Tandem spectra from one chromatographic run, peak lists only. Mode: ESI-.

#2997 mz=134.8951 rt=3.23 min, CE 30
(40.4439, 8) (62.4675, 5) (134.8952, 100)

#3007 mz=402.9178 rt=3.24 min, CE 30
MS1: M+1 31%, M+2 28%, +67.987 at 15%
(62.5257, 40) (121.6114, 43) (158.9793, 54) (165.9769, 36) (174.9568, 100) (233.5817, 41)

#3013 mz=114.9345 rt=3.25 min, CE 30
(44.9986, 10) (102.8690, 11) (102.9898, 14) (114.9345, 100)

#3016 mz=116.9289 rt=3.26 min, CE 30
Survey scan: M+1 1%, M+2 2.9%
(73.0298, 2) (99.9261, 2) (116.9290, 100)

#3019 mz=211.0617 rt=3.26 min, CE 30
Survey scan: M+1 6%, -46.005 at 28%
(54.0415, 35) (95.2283, 36) (127.9262, 40) (132.6613, 39) (151.3160, 42) (211.0623, 100)

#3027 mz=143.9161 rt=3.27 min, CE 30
(64.1614, 4) (73.2226, 4) (99.9262, 100) (143.9164, 27)

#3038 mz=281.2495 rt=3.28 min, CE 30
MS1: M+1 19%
(224.4733, 15) (281.2502, 100)

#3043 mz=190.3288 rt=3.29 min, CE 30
(54.9889, 74) (104.8497, 66) (129.0201, 100) (173.0461, 87)

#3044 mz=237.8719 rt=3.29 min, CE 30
(63.8262, 41) (69.3413, 38) (187.3074, 33) (237.8713, 100)

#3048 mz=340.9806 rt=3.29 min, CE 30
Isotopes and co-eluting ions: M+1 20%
(55.6384, 22) (66.8512, 24) (74.1396, 21) (95.0781, 26) (111.4060, 24) (121.4877, 27) (152.0241, 22) (340.9824, 100)

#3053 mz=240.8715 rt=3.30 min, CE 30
(58.9032, 16) (119.9390, 19) (201.0093, 15) (240.8713, 100)

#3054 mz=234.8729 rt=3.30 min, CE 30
(68.7727, 28) (74.2241, 28) (145.5929, 25) (152.0889, 30) (163.5018, 29) (234.8731, 100)

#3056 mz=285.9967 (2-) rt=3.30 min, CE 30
(246.0178, 100) (246.5192, 22) (247.0174, 7) (285.9962, 36)

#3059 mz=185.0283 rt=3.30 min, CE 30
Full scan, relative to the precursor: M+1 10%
(107.9090, 19) (114.8964, 20) (171.8379, 21) (185.0283, 100)

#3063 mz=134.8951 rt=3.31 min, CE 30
(40.2019, 5) (46.1703, 6) (56.4820, 6) (91.7578, 6) (122.6201, 6) (134.8954, 100)

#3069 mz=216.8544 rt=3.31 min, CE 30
(50.1201, 40) (56.2063, 43) (71.6158, 34) (143.5837, 39) (199.8515, 77) (216.8542, 100)

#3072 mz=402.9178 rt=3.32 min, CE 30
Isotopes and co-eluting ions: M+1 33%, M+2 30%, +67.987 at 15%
(158.9796, 95) (174.9568, 100) (288.9380, 58)

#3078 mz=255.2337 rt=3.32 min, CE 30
(228.6736, 31) (255.2341, 100)

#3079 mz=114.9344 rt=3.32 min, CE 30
(44.9986, 11) (79.5886, 10) (107.9453, 9) (114.9343, 100)

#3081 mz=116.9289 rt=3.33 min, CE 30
(73.0298, 2) (99.9261, 2) (116.9290, 100)

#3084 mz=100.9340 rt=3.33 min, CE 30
(57.0349, 32) (59.0142, 40) (73.0298, 100) (100.9340, 70)

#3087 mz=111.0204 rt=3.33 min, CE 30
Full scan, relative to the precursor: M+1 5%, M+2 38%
(41.9987, 31) (57.0766, 13) (111.0201, 100)

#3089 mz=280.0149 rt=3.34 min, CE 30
(53.8650, 35) (61.9416, 34) (240.0371, 100) (280.0157, 47)

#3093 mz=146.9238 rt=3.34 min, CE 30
(44.9984, 63) (70.9786, 24) (102.9339, 57) (104.0117, 23) (118.9668, 100)

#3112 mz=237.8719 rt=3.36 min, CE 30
(107.2058, 30) (147.6370, 25) (237.8724, 100)

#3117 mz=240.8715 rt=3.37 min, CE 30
(58.5156, 16) (82.6594, 19) (139.5995, 17) (240.8712, 100)

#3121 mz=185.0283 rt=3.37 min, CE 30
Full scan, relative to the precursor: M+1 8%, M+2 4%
(60.0815, 2) (97.0302, 2) (141.0924, 11) (185.0283, 100)

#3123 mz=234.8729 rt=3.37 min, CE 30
(57.5209, 29) (89.6479, 28) (107.1714, 30) (116.6443, 31) (119.6409, 28) (137.4093, 27) (150.0297, 30) (167.6035, 26) (212.3454, 28) (234.8735, 100)

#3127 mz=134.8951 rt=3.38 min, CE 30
(46.9994, 5) (134.8952, 100)

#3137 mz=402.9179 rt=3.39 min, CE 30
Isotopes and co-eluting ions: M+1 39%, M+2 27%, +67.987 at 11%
(50.3273, 41) (53.7953, 44) (53.8749, 39) (59.6943, 42) (71.1611, 44) (112.6239, 48) (158.9788, 100) (174.9570, 93) (210.3031, 51) (212.5468, 44)

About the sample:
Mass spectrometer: Thermo Orbitrap Exploris 120
Run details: treatment: thermophilic isolate inoculated, 55 C for 48 hours; method: negative ion mode; strain: isolate FR1; group: thermophile; material: sterilized milk culture; chromatography: Reversed phase; ACQUITY UPLC HSS T3 (150 x 2.1mm,1.8um)
Title: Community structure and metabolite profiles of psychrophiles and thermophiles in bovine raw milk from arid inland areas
